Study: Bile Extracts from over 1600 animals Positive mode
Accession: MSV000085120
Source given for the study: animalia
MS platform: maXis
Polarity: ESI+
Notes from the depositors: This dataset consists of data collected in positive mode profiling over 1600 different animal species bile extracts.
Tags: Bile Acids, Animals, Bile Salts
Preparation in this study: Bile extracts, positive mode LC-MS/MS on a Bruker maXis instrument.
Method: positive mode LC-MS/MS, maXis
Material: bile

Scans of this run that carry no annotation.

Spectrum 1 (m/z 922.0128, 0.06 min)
290.958	3
301.132	13
319.158	3
545.872	3
580.826	3
789.974	3
922.016	100

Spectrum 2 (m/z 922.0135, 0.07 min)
301.141	16
302.144	6
789.996	7
922.018	100

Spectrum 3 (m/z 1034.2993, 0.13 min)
301.133	14
413.186	10
413.263	100
414.205	6
414.264	30
415.269	5
431.279	4
454.287	7
622.010	5
624.721	3
644.028	5

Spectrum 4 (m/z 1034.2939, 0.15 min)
301.134	12
339.206	5
413.073	3
413.157	4
413.268	100
414.265	20
415.117	3
415.253	5
621.985	3
643.993	5

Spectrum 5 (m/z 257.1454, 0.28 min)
96.045	5
98.982	24
104.108	41
117.986	6
122.058	5
125.000	35
128.059	5
138.054	15
140.068	100
141.065	8
149.068	7
159.997	8
168.116	7
184.074	56
185.082	9
195.082	6
195.996	6
199.993	8

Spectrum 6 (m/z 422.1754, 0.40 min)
116.019	23
129.034	14
132.100	91
156.050	23
157.063	24
159.018	16
162.023	41
168.063	17
170.047	82
174.059	100
175.035	38
185.028	33
186.021	25
203.064	43
214.052	25
232.062	14
260.047	21
277.078	18
290.068	15
291.088	14
295.098	13
349.106	36

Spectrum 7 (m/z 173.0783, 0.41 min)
102.023	4
103.056	12
128.048	22
129.046	3
130.065	67
131.027	4
131.066	10
133.050	5
145.994	4
146.059	100
147.069	11
155.058	4
161.052	8

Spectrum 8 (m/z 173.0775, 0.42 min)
103.039	4
103.054	10
104.045	6
116.965	3
118.049	3
128.051	9
129.047	7
130.013	6
130.065	70
131.066	11
133.051	8
146.017	6
146.060	100
146.946	4
147.062	12
171.013	7
173.081	3

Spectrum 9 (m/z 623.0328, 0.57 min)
125.994	5
287.950	4
289.941	7
331.957	8
351.957	9
352.944	4
353.954	5
373.966	6
393.970	22
395.968	5
413.975	14
415.971	15
455.988	22
457.982	8
475.993	25
477.988	34
478.998	4
540.008	100
541.003	11
558.017	32
559.020	4
623.031	91

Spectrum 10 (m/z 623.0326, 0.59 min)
125.991	4
204.973	5
269.936	4
289.941	7
329.955	5
331.953	12
351.962	10
353.958	4
373.961	5
393.968	19
413.975	12
415.972	14
455.985	17
457.981	7
475.994	22
477.988	37
478.990	5
540.005	100
541.012	11
558.014	32
559.018	4
623.034	90

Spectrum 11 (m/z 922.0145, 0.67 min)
210.008	5
237.086	7
301.069	4
301.146	16
302.064	5
302.138	4
356.102	4
526.022	4
583.053	4
719.019	5
922.024	100

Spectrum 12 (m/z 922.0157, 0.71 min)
200.035	5
299.065	6
301.076	5
301.111	9
301.133	16
588.081	5
789.903	6
922.015	100

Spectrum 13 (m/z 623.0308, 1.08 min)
125.992	5
269.938	5
287.946	5
289.943	8
290.931	5
331.950	11
333.948	4
351.956	8
353.953	6
393.971	21
395.964	4
413.978	16
415.969	14
455.986	20
457.985	6
475.992	19
477.990	38
478.989	5
540.006	100
541.010	13
558.016	34
623.032	85

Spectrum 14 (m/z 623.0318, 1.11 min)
287.945	6
289.940	8
291.938	5
331.950	13
333.951	5
351.959	10
353.957	5
373.966	5
393.969	25
395.967	5
413.975	15
415.973	17
455.987	21
457.982	6
475.992	25
477.989	41
478.985	5
540.006	100
541.003	12
558.018	35
559.020	5
623.033	89

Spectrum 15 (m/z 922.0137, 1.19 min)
301.120	6
361.048	7
413.257	3
685.068	3
789.995	5
922.011	100

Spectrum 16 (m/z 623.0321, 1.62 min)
287.949	6
289.943	9
291.942	5
331.953	13
351.960	9
352.943	5
353.955	5
373.964	5
393.969	25
395.966	5
413.978	15
415.973	15
455.987	26
457.983	5
475.993	25
477.990	41
478.989	6
540.007	100
541.011	16
558.018	34
559.020	6
623.033	95

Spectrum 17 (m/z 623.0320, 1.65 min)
125.990	4
289.944	7
290.927	5
291.931	4
329.961	5
331.954	12
351.960	10
353.952	5
373.966	6
393.971	25
413.977	15
415.970	15
455.987	18
457.982	7
475.993	25
477.989	43
478.975	6
540.007	100
541.009	15
558.016	34
559.018	5
623.032	95

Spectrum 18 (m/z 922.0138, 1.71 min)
138.046	2
185.121	3
228.994	4
301.143	13
327.098	3
413.254	3
622.047	3
644.013	3
677.043	3
733.090	3
888.788	3
922.014	100

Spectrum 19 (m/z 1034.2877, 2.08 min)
189.009	5
286.034	5
301.138	15
413.187	7
413.264	100
414.226	8
414.273	27
415.276	5
794.000	4

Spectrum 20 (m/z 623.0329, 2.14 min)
269.936	5
287.948	5
289.945	7
290.928	5
331.952	14
351.957	10
353.952	5
373.964	8
393.972	26
395.964	5
413.977	16
415.974	15
455.988	19
457.980	6
475.991	23
477.989	42
478.991	5
540.006	100
541.008	11
558.015	33
559.022	5
623.033	96

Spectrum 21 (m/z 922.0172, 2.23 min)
301.135	4
329.180	2
353.137	3
565.960	3
598.196	3
614.845	3
623.003	3
644.017	2
677.943	3
789.999	3
791.008	2
922.018	100

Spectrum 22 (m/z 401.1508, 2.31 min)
102.058	3
103.037	4
123.078	4
125.063	4
132.112	4
157.060	100
158.065	11
159.049	4
189.053	6
192.058	4
216.115	4
225.124	11
300.087	4
340.018	3
347.105	4

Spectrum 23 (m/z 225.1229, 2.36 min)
97.014	21
97.028	42
124.007	25
125.009	36
127.005	21
129.070	53
138.058	29
146.959	21
148.040	20
157.063	100
166.049	21
168.080	21
176.019	24
181.950	20
185.072	20
192.973	53
193.988	29
195.009	21
209.015	20

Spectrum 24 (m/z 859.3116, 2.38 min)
157.061	9
181.008	6
199.019	25
225.106	17
265.114	100
266.123	14
306.128	7
323.082	5
412.165	4
441.078	11
441.150	62
442.069	7
442.147	10
682.968	5

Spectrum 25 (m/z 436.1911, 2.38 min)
136.074	5
141.017	7
157.060	100
158.053	11
158.069	11
174.062	5
176.072	5
189.016	4
193.039	9
195.059	7
199.089	5
216.062	5
225.097	9
225.122	35
226.130	7
274.053	7
274.088	8
292.075	5
317.001	6
317.097	10
360.092	5
373.079	5

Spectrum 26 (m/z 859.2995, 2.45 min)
151.083	5
155.055	4
195.121	5
199.020	17
225.133	7
240.039	5
265.025	6
265.115	100
266.114	5
307.020	4
311.144	4
363.068	7
441.147	51
442.150	7
443.084	5
443.156	4
557.074	4

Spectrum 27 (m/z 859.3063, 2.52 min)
157.060	7
199.022	36
200.027	4
217.031	5
243.138	6
244.136	2
265.114	100
266.077	3
266.120	9
301.020	4
301.067	4
313.080	2
319.099	3
381.094	3
437.118	2
441.077	8
441.145	54
442.155	19
443.119	7
443.162	2
461.135	2
474.893	2

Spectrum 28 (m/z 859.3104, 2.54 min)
181.001	3
199.024	41
200.028	3
226.136	3
244.134	3
265.021	3
265.117	100
266.121	21
266.188	3
279.083	3
283.109	4
301.067	7
306.081	5
306.152	4
345.139	4
441.148	51
442.112	4
442.162	6
443.102	4
443.168	5
602.147	3

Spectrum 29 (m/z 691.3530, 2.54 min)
153.892	11
157.060	6
189.024	4
199.021	5
225.123	6
257.082	4
257.950	4
259.032	4
301.007	9
301.071	100
301.141	25
302.022	6
302.085	14
303.060	6
339.105	4
342.089	4
410.241	4
413.207	10
413.265	53
414.264	16
621.291	4
622.022	6

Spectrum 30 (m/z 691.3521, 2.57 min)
97.080	5
157.057	7
189.015	8
225.116	12
226.024	5
226.120	4
243.126	4
253.146	5
268.149	4
279.103	4
301.010	8
301.073	100
301.129	21
302.067	13
303.059	6
345.151	5
413.125	6
413.270	36
414.265	12
415.107	5
478.067	6
622.026	7
